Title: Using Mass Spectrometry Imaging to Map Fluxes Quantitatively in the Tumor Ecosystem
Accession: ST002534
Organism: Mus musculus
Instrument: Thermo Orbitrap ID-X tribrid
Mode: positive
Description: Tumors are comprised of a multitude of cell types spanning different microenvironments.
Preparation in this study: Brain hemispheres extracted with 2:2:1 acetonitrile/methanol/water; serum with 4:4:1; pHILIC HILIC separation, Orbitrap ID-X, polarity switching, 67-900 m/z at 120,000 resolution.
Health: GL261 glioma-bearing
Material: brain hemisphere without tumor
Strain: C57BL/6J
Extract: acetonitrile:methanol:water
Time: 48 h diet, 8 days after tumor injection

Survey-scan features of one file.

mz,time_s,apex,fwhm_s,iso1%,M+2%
132.102,750,8.5e3,84,-,-
113.107,750,6.7e3,10,-,-
168.069,750,6.5e3,6,-,-
104.037,750,6.4e3,8,-,-
188.070,750,6.2e3,41,-,-
202.924,750,5.2e3,33,-,-
159.113,750,4.3e3,53,-,-
214.099,750,4.2e3,55,-,-
171.149,750,3.7e3,33,-,-
74.060,750,3.0e3,23,-,-
456.909,750,2.8e3,55,-,-
124.076,750,2.6e3,52,-,-
154.061,750,2.5e3,151,-,-
329.182,750,2.4e3,39,-,-
146.980,752,4.6e4,147,-,-
191.091,752,6.7e3,29,-,-
123.100,752,6.1e3,49,-,-
103.075,752,5.5e3,24,-,-
412.864,752,4.7e3,76,-,-
137.046,752,4.0e3,23,-,-
179.060,752,2.9e3,39,-,-
235.913,752,2.9e3,71,-,-
190.107,754,1.2e4,73,-,-
552.857,754,6.9e3,67,-,-
84.044,754,4.7e3,31,-,-
91.054,754,3.8e3,24,-,-
96.044,754,3.6e3,55,-,-
75.100,754,3.5e3,20,-,-
233.915,754,3.1e3,131,-,-
159.061,754,2.3e3,82,-,-
194.085,756,4.2e4,108,-,-
139.123,756,1.0e4,14,-,-
72.081,756,8.9e3,24,-,-
114.091,756,8.7e3,27,-,-
100.076,756,7.0e3,55,-,-
158.154,756,6.7e3,46,-,-
116.071,756,6.3e3,18,-,-
173.081,756,6.0e3,14,-,-
130.050,756,5.9e3,25,-,-
157.028,756,5.6e3,16,-,-
115.087,756,4.7e3,29,-,-
90.055,756,4.5e3,47,-,-
145.985,756,4.0e3,16,-,-
184.073,756,4.0e3,31,-,-
100.112,756,3.8e3,45,-,-
125.107,756,3.7e3,41,-,-
98.060,756,3.1e3,80,-,-
114.055,756,3.1e3,41,-,-
132.065,756,2.9e3,16,-,-
134.081,756,2.7e3,21,-,-
213.092,756,2.4e3,92,-,-
80.049,757,1.0e4,16,-,-
103.075,757,6.2e3,42,-,-
139.018,757,5.0e3,14,-,-
199.180,757,4.9e3,41,-,-
213.073,757,4.4e3,31,-,-
163.133,757,3.5e3,12,-,-
164.067,757,3.5e3,86,-,-
126.066,757,3.4e3,61,-,-
212.086,757,3.2e3,12,-,-
118.065,759,4.2e3,8,-,-
113.107,761,6.6e3,29,-,-
69.033,761,3.6e3,100,-,-
138.066,761,2.9e3,74,-,-
171.113,763,5.2e4,215,10,-
104.071,763,2.6e4,229,-,-
191.091,763,1.0e4,8,-,-
104.037,763,7.2e3,14,-,-
132.077,763,6.5e3,17,-,-
123.080,763,5.1e3,27,-,-
86.096,763,4.8e3,24,-,-
111.055,763,4.6e3,21,-,-
163.133,763,4.1e3,16,-,-
105.070,763,3.0e3,12,-,-
97.065,763,2.7e3,53,-,-
126.091,763,2.6e3,98,-,-
120.081,763,2.6e3,80,-,-
127.050,763,2.4e3,49,-,-
161.096,763,2.3e3,41,-,-
194.082,765,7.3e3,51,-,-
100.076,765,7.1e3,17,-,-
220.932,765,5.9e3,63,-,-
226.180,765,5.7e3,90,-,-
276.196,765,4.6e3,51,-,-
239.135,765,4.6e3,37,-,-
154.086,765,4.1e3,10,-,-
166.086,765,3.9e3,16,-,-
102.055,765,3.5e3,14,-,-
145.985,765,3.4e3,27,-,-
277.972,765,3.4e3,43,-,-
365.207,765,3.2e3,31,-,-
214.087,765,3.2e3,41,-,-
156.102,765,2.8e3,61,-,-
434.855,765,2.8e3,21,-,-
123.040,765,2.7e3,23,-,-
196.080,765,2.4e3,20,-,-
88.076,767,6.3e3,17,-,-
105.055,767,5.4e3,29,-,-
180.044,767,2.5e3,49,-,-
200.128,767,2.3e3,62,-,-
259.966,769,1.2e4,88,-,-
376.893,769,1.1e4,82,-,-
157.029,769,8.9e3,21,-,-
112.050,769,7.8e3,8,-,-
139.018,769,6.8e3,10,-,-
97.991,769,4.2e3,15,-,-
99.055,769,4.1e3,14,-,-
259.117,769,2.3e3,47,-,-
239.139,771,4.3e4,47,12,-
171.113,771,4.3e4,21,-,-
87.044,771,1.7e4,104,-,-
235.966,771,1.2e4,88,-,-
80.049,771,9.0e3,10,-,-
105.045,771,6.9e3,21,-,-
131.118,771,6.0e3,25,-,-
86.096,771,5.7e3,8,-,-
155.070,771,4.8e3,43,-,-
83.060,771,4.7e3,14,-,-
125.071,771,4.3e3,21,-,-
69.033,771,3.6e3,17,-,-
91.054,771,3.0e3,10,-,-
155.034,771,2.8e3,12,-,-
355.954,771,2.7e3,67,-,-
228.196,771,2.5e3,86,-,-
317.015,771,2.5e3,37,-,-
86.060,773,6.8e3,42,-,-
132.102,773,6.4e3,10,-,-
116.002,773,5.8e3,63,-,-
116.071,773,5.0e3,12,-,-
574.839,773,4.7e3,72,-,-
130.050,773,4.4e3,14,-,-
141.051,773,4.4e3,19,-,-
126.055,773,4.0e3,52,-,-
236.909,773,3.9e3,86,-,-
400.244,773,2.9e3,74,-,-
295.937,773,2.5e3,21,-,-
277.180,773,2.4e3,29,-,-
212.092,775,5.3e4,18,-,-
236.950,775,8.9e3,88,-,-
173.081,775,6.1e3,15,-,-
770.809,775,5.6e3,14,-,-
84.044,775,4.3e3,19,-,-
596.820,775,3.1e3,29,-,-
244.191,775,2.5e3,137,-,-
238.092,775,2.4e3,17,-,-
277.977,777,3.4e4,90,-,-
572.863,777,2.4e4,137,-,-
438.855,777,1.8e4,70,-,-
138.091,777,1.1e4,14,-,-
398.875,777,8.6e3,67,-,-
80.049,777,8.4e3,17,-,-
198.949,777,6.3e3,51,-,-
139.018,777,5.4e3,10,-,-
193.134,777,4.1e3,37,-,-
618.790,777,3.8e3,15,-,-
258.891,777,3.7e3,21,-,-
194.117,777,3.4e3,51,-,-
195.088,777,2.7e3,12,-,-
434.846,777,2.7e3,23,-,-
172.097,777,2.6e3,35,-,-
396.899,779,6.2e4,16,-,-
128.952,779,6.0e4,14,-,-
418.881,779,4.8e4,12,-,-
114.066,779,3.7e4,29,-,-
594.845,779,1.9e4,14,-,-
616.827,779,1.5e4,8,-,-
191.091,779,9.8e3,19,-,-
280.902,779,9.6e3,17,-,-
298.912,779,9.3e3,21,-,-
320.894,779,7.7e3,10,-,-
460.837,779,6.8e3,10,-,-
72.081,779,6.0e3,17,-,-
420.857,779,5.9e3,17,-,-
478.848,779,5.8e3,10,-,-
89.060,779,5.1e3,17,-,-
680.765,779,4.6e3,10,-,-
618.802,779,4.6e3,12,-,-
134.012,779,4.4e3,31,-,-
100.112,779,3.3e3,29,-,-
538.815,779,2.9e3,17,-,-
280.873,779,2.9e3,14,-,-
636.801,779,2.7e3,15,-,-
816.735,779,2.6e3,8,-,-
279.959,779,2.4e3,45,-,-
440.863,781,4.0e4,10,-,-
462.845,781,2.7e4,10,-,-
638.809,781,1.3e4,10,-,-
121.086,781,1.0e4,66,-,-
660.791,781,9.2e3,8,-,-
264.893,781,6.8e3,23,-,-
500.830,781,6.6e3,8,-,-
540.822,781,6.5e3,8,-,-
324.866,781,5.3e3,8,-,-
302.884,781,5.3e3,10,-,-
342.876,781,4.4e3,8,-,-
113.071,781,4.0e3,16,-,-
518.840,781,2.8e3,8,-,-
129.066,781,2.7e3,23,-,-
189.123,781,2.6e3,106,-,-
484.827,783,1.8e4,8,-,-
